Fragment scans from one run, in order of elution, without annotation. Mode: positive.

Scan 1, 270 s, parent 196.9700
139.0632	44
139.0709	55
141.0757	35
142.0662	26
153.0735	26
167.0720	25
168.0821	56
170.0621	59
171.0972	44
172.0743	100
181.0694	39
182.0898	49
183.0667	25
183.0977	36

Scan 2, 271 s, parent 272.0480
148.0749	57
176.0705	47
202.0933	18
216.0993	19
232.0947	21
243.0724	18
254.0804	100
254.1160	27
255.0877	26
255.1173	19
256.0957	31
257.1253	36
258.1024	19
258.1404	31

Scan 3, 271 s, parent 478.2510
327.1590	5
432.1499	5
432.2527	100
433.2504	30
433.2693	9
460.1660	5
460.1984	7
461.1434	5
462.1929	11
478.2568	77

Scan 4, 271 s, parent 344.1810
197.1273	81
198.1142	45
221.0242	42
301.1373	52
301.1633	67
301.1919	100
302.0941	59
302.1270	56
308.1297	47
325.1145	46
326.1189	54
326.1415	53
327.1654	55
328.1068	68

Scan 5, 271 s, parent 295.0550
151.0867	19
179.0816	36
250.1566	100
251.1576	23
252.1027	20
266.1134	13
267.1087	15
268.0945	22
270.1148	15
276.0979	13
277.1016	15
278.1164	19
281.0911	15
295.0574	15

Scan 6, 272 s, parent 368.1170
307.1048	50
310.1093	41
322.1096	43
322.1449	54
326.1063	42
326.1369	52
341.1505	42
342.2432	44
350.1001	71
350.1488	100
351.1244	83
351.1609	42
352.1139	85
353.1540	44

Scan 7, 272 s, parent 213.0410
157.0668	62
170.0633	28
172.0791	52
184.0764	100
185.1030	51
186.0869	35
188.0725	31
194.0635	36
195.0807	33
197.0814	41
198.0744	40
198.0858	33
198.0990	27
199.0785	27

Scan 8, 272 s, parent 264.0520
198.0541	40
219.0786	51
220.0713	53
220.1448	34
223.0771	43
235.0801	56
236.1000	46
237.0853	62
237.1056	65
238.0932	100
239.0780	32
247.0808	60
249.1106	32
250.0620	44

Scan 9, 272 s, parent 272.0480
153.1037	31
216.0930	30
227.0874	32
230.0804	38
230.1207	41
243.0692	45
244.0630	31
244.0978	41
253.0952	31
254.0821	100
255.0772	42
255.1141	42
256.0946	72
257.0782	30

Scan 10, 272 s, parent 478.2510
418.1721	33
432.2546	100
433.2500	57
434.1701	47
459.2048	48
460.1304	38
460.1700	43
460.2139	44
461.1452	58
461.1811	49
461.2247	37
462.1325	39
462.1708	66
464.1775	46

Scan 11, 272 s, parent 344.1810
286.1019	32
299.1032	57
300.1548	33
301.1545	34
302.0922	42
303.0904	38
304.1117	47
304.1275	38
325.1487	50
327.1494	34
328.1105	57
328.1452	31
330.1658	47
344.1858	100

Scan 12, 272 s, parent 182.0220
100.9581	21
140.0496	100
141.0520	17
142.0644	28
153.0754	27
154.0649	30
155.0631	35
155.0914	16
156.0779	29
164.0707	18
165.0702	32
166.0704	31
167.0695	16
180.0772	25

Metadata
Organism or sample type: Lecanicillium psalliotae
Instrument: Xevo TQ MS
Study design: Pure cultures of the hyperparasitic fungus Lecanicillium psalliotae were grown on different solid substrates (oats, brown rice, white rice, coffee) to compare their metabolite profiles. Runs include blanks and a pooled QC.
Strain: H35
Medium: coffee
Dataset: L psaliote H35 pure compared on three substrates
